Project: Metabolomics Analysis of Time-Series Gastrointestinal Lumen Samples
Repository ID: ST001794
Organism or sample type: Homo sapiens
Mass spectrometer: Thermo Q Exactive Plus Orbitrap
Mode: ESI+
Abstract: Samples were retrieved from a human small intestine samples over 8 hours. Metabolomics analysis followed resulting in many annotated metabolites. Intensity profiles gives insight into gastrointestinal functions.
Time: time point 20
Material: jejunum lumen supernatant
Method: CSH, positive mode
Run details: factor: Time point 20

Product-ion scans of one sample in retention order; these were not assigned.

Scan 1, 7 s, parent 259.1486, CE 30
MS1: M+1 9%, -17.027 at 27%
peak_mz = [84.3041,88.2991,180.7673,201.7432]
h = [74,84,72,100]

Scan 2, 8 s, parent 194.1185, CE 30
peak_mz = [84.0447,98.0605,135.0445,194.1204]
h = [5,6,40,100]

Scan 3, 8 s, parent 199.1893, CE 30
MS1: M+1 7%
peak_mz = [74.0968,199.1895]
h = [1,100]

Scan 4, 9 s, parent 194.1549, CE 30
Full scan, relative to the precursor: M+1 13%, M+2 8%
peak_mz = [98.0603,135.0445,194.1547]
h = [1,7,100]

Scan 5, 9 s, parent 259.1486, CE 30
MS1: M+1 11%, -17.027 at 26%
peak_mz = [200.4064,207.0405]
h = [100,81]

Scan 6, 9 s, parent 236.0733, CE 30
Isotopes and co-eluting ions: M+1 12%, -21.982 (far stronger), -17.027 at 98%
peak_mz = [104.0707,133.1052,141.0014,171.1216,219.0486]
h = [38,6,26,9,100]

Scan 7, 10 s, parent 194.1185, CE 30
peak_mz = [98.0604,135.0445,194.1204]
h = [8,35,100]

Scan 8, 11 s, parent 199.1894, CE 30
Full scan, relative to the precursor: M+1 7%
peak_mz = [74.0966,100.0755,199.1894]
h = [1,1,100]

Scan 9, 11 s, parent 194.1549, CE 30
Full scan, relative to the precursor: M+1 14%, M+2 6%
peak_mz = [98.0605,135.0446,194.1547]
h = [1,7,100]

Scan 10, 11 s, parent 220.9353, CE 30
peak_mz = [90.9770]
h = [100]

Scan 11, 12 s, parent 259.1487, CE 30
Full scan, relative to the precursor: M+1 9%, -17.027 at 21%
peak_mz = [132.1742,156.5722,160.5918,181.9019,199.4968]
h = [49,54,59,48,100]

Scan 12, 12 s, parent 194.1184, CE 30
peak_mz = [98.0602,135.0446,194.1201]
h = [5,40,100]

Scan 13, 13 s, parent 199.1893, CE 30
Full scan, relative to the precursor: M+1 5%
peak_mz = [74.0966,199.1895]
h = [1,100]

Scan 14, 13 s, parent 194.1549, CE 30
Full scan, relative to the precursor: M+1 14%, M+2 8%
peak_mz = [98.0602,135.0446,194.1547]
h = [1,6,100]

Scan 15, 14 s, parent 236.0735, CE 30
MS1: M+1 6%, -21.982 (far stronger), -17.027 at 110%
peak_mz = [104.0708,125.0483,141.0011,199.8064,199.8245,219.0486,236.0728]
h = [49,5,25,7,6,100,9]

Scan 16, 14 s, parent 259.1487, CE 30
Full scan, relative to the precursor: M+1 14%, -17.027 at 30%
peak_mz = [93.1327,97.6127,105.1514,114.8493,179.8214]
h = [85,81,100,83,96]

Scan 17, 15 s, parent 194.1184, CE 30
peak_mz = [98.0602,135.0446,194.1196]
h = [6,36,100]

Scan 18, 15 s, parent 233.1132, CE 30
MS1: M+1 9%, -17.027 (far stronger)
peak_mz = [142.9961,160.0233,164.9312,216.0864,220.9482]
h = [35,100,24,72,18]

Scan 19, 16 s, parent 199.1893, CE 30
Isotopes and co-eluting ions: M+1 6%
peak_mz = [74.0966,199.1895]
h = [1,100]

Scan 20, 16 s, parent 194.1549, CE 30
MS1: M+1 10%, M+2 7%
peak_mz = [98.0603,135.0446,194.1547]
h = [1,6,100]

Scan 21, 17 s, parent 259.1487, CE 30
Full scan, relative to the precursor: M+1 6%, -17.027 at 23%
peak_mz = [108.4089,200.4273,200.8398,225.9764]
h = [87,97,87,100]

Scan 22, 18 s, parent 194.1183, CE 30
peak_mz = [98.0601,135.0447,194.1205]
h = [6,37,100]

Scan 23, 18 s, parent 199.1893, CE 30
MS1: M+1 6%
peak_mz = [74.0967,199.1895]
h = [1,100]

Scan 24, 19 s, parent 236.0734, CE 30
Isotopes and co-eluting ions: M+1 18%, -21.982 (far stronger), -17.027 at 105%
peak_mz = [104.0710,141.0004,192.0849,201.0628,219.0485,230.9563,236.0703]
h = [45,14,6,9,100,7,11]

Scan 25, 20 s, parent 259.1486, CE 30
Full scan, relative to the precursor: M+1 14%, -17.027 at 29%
peak_mz = [80.9482,218.4846,224.6655]
h = [87,100,97]

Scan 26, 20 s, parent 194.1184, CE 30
peak_mz = [135.0444,194.1197]
h = [35,100]

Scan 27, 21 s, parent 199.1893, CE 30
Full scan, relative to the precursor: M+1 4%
peak_mz = [74.0966,100.0762,199.1895]
h = [1,1,100]

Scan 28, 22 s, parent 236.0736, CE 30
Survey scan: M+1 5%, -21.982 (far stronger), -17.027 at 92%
peak_mz = [95.0498,104.0710,141.0010,219.0480,236.0721]
h = [7,39,19,100,11]

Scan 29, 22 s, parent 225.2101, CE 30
peak_mz = [88.1124,102.1281]
h = [18,100]

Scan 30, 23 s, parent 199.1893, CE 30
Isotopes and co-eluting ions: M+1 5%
peak_mz = [74.0966,80.9481,171.0885,181.0723,199.1895]
h = [1,1,1,2,100]

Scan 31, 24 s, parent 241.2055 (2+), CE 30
peak_mz = [81.0702,84.0811,95.0861,123.1173,140.1439,241.2044,342.2652,343.2686,464.3779]
h = [20,10,4,47,12,82,100,11,4]

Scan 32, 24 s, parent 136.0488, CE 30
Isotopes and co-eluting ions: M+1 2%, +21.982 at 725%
peak_mz = [88.0758,91.0546,136.0490]
h = [8,16,100]

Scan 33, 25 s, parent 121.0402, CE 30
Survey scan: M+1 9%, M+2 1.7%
peak_mz = [93.0451,121.0401]
h = [54,100]

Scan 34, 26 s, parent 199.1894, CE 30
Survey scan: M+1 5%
peak_mz = [74.0966,83.0857,84.0893,199.1895]
h = [1,1,1,100]

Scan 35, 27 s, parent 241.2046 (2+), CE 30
peak_mz = [81.0701,84.0810,95.0855,123.1173,140.1440,241.2046,342.2654,343.2679,464.3762]
h = [23,8,4,48,12,83,100,10,3]

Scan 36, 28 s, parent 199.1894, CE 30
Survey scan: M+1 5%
peak_mz = [74.0965,83.0857,100.0763,136.1208,182.1547,196.7701,199.1895]
h = [1,1,1,1,1,1,100]

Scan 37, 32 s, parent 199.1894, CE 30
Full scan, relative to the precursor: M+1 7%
peak_mz = [74.0967,83.0856,199.1895]
h = [1,1,100]

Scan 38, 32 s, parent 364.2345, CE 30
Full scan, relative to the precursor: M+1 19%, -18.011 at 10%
peak_mz = [82.2064,202.5589,225.0228,278.5608]
h = [82,88,85,100]

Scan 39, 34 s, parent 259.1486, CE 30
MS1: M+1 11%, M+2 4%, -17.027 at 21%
peak_mz = [83.0847,121.1417,197.1269,219.0874,236.2789]
h = [16,18,100,18,18]

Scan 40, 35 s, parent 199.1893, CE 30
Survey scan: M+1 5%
peak_mz = [74.0966,199.1895]
h = [1,100]
